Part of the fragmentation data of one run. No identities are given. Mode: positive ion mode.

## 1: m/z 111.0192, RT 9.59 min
mz = np.array([97.0082,97.0258,97.0845,100.9536,101.1215,106.0106])
intensity = np.array([60.2,100.0,15.1,64.5,6.5,55.9])

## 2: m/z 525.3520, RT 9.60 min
mz = np.array([89.0583,115.1249,133.0869,187.9946,188.1261,191.9043,252.9745,312.2479,320.0344,320.8706,474.2965,497.0717,522.5458,525.3551])
intensity = np.array([13.9,15.1,15.3,15.6,23.0,13.6,14.1,14.1,14.6,12.9,14.6,14.4,12.6,100.0])

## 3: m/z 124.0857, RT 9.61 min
mz = np.array([120.1355,124.0863])
intensity = np.array([11.1,100.0])

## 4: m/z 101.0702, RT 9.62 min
mz = np.array([100.0709,101.0697,101.0917])
intensity = np.array([29.5,100.0,42.3])

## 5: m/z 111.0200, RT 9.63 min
mz = np.array([97.0105,98.0156,100.0143,106.0114,108.9336,109.0166])
intensity = np.array([42.0,34.8,100.0,41.3,15.2,32.6])

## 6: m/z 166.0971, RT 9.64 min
mz = np.array([124.0855,166.0958])
intensity = np.array([54.3,100.0])

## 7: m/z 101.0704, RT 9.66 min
mz = np.array([100.5090,100.9459,101.0676,101.3198])
intensity = np.array([51.1,37.8,100.0,19.3])

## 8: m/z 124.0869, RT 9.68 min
mz = np.array([123.0943,123.9081,123.9585,124.0338,124.0863])
intensity = np.array([9.8,4.7,10.7,7.4,100.0])

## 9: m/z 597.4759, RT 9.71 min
mz = np.array([101.0584,176.8827,184.8898,199.1903,226.9521,300.0783,307.2733,311.2762,362.9337,427.9728,430.9100,447.3095,595.4591,597.4692])
intensity = np.array([48.0,35.3,39.3,67.3,78.0,36.7,40.0,46.7,68.0,42.7,40.0,42.0,42.0,100.0])

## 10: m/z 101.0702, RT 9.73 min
mz = np.array([88.0240,101.0719])
intensity = np.array([45.3,100.0])

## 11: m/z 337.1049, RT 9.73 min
mz = np.array([89.0566,170.9639,179.2036,188.8381,200.9504,205.9122,216.0114,235.1150,245.0356,252.8737,271.2494,321.3163,337.1026])
intensity = np.array([31.7,25.2,3.0,22.8,8.9,17.8,3.0,25.2,19.8,23.3,32.2,16.3,100.0])

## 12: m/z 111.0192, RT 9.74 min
mz = np.array([87.9998,91.0107])
intensity = np.array([51.0,100.0])

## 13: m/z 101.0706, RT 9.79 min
mz = np.array([98.8021,98.8160,101.0684])
intensity = np.array([32.6,13.2,100.0])

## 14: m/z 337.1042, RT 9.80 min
mz = np.array([101.1016,134.9967,186.9387,208.9067,209.1970,217.0820,275.1593,279.1140,291.1439,319.2826,321.1986,335.1671,337.1016])
intensity = np.array([7.8,32.8,14.4,31.7,27.8,3.3,29.4,27.2,19.4,25.6,21.7,24.4,100.0])

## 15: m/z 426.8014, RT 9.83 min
mz = np.array([90.9749,101.0558,182.8870,205.1914,208.9129,269.1846,284.8159,291.2835,296.2273,324.3242,379.9568,424.3250,424.4151,425.2849])
intensity = np.array([100.0,28.5,18.5,28.5,41.1,24.5,24.5,16.6,25.8,25.8,22.5,20.5,35.1,39.1])

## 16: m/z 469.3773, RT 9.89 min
mz = np.array([117.0572,133.0918,143.1098,158.9750,169.1150,177.1102,228.8916,284.8131,287.1676,321.3344,339.1902,358.3185,410.9393,469.3759])
intensity = np.array([56.9,52.5,48.9,51.1,40.1,38.7,37.2,37.2,39.4,46.0,42.3,40.1,39.4,100.0])

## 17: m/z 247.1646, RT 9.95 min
mz = np.array([124.0864,124.8592,125.0914,163.9765,165.1087,181.1088,204.9606,247.1616])
intensity = np.array([100.0,14.9,49.6,13.5,29.1,25.5,32.6,59.6])

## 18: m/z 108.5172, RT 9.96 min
mz = np.array([87.0032,97.8699,99.0079,99.9378,100.0133])
intensity = np.array([68.5,57.6,100.0,9.8,88.0])

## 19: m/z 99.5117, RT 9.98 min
mz = np.array([77.9999,78.9985,79.0170,80.0213,87.0039,88.0234,89.0005,90.0020,91.0295,93.0188,95.9788,97.0094,97.0275,98.0078])
intensity = np.array([5.4,5.8,32.3,5.1,29.9,100.0,18.4,5.1,6.5,5.2,5.8,63.9,39.9,12.2])

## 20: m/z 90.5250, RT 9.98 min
mz = np.array([79.0165,88.0022,88.0217])
intensity = np.array([28.0,24.3,100.0])

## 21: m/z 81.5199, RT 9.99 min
mz = np.array([79.0172])
intensity = np.array([100.0])

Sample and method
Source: Homo sapiens
Instrument: maXis
Sample: material: skin swab, Face; treatment: personal products resumed; method: C18 positive ESI, maXis Q-TOF; time: week 9; clinical group: healthy
Project: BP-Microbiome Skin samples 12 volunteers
